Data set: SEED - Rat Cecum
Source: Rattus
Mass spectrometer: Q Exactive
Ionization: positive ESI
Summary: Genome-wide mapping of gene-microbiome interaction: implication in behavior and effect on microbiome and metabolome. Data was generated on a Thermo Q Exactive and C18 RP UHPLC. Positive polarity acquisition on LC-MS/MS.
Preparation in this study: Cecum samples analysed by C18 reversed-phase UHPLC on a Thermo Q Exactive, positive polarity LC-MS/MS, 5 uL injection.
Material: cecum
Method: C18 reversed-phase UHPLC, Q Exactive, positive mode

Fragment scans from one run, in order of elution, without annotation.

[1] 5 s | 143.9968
VS, 50-100%: m/z 84.9598
S, 20-50%: m/z 120.0236, 122.0192
M, 5-20%: m/z 97.0075, 102.9480, 102.9701, 121.9661
W, 0-5%: m/z 78.9972, 83.9299, 84.9377, 102.0131, 120.9809

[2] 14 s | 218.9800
VS, 50-100%: m/z 218.9836
M, 5-20%: m/z 190.9886, 200.9728
W, 0-5%: m/z 84.9597, 102.9703, 116.9880, 134.9988, 153.0094, 162.9938, 172.9780, 182.9616, 190.9533, 191.9896, 201.9738

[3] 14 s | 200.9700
VS, 50-100%: m/z 190.9886
S, 20-50%: m/z 84.9598, 134.9988, 162.9938, 200.9727
M, 5-20%: m/z 141.1022, 153.0093, 172.9781, 191.9895
W, 0-5%: m/z 84.0808, 102.9703, 116.9882, 129.1022, 135.9996, 144.9833, 163.9943

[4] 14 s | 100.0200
VS, 50-100%: m/z 58.9982, 77.0086, 82.0139
S, 20-50%: m/z 58.9538
M, 5-20%: m/z 59.9990, 83.0144, 95.0189
W, 0-5%: m/z 56.9652, 78.0094, 84.0810

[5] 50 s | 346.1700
VS, 50-100%: m/z 346.1648
S, 20-50%: m/z 285.1359
M, 5-20%: m/z 114.9547, 200.2080

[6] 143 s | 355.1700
VS, 50-100%: m/z 84.0807, 139.9080, 255.1140, 324.1447
S, 20-50%: m/z 69.0447, 144.0147, 224.0954

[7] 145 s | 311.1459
VS, 50-100%: m/z 311.1469
M, 5-20%: m/z 84.0810, 86.0965, 120.0815
W, 0-5%: m/z 84.9591, 110.0704

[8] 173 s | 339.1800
VS, 50-100%: m/z 339.1777
M, 5-20%: m/z 70.0655, 84.0810, 265.1945
W, 0-5%: m/z 53.0315, 63.8895

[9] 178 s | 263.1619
VS, 50-100%: m/z 263.1609
M, 5-20%: m/z 70.0653, 91.0544, 164.1435, 240.0606
W, 0-5%: m/z 62.0819, 141.9072

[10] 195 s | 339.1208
VS, 50-100%: m/z 339.1203
W, 0-5%: m/z 66.0251, 84.0809, 166.8062, 273.8601

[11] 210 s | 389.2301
VS, 50-100%: m/z 389.2330
M, 5-20%: m/z 384.7321
W, 0-5%: m/z 54.9977, 95.0855, 142.0912

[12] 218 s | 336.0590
VS, 50-100%: m/z 336.0630
M, 5-20%: m/z 180.1864, 187.0161
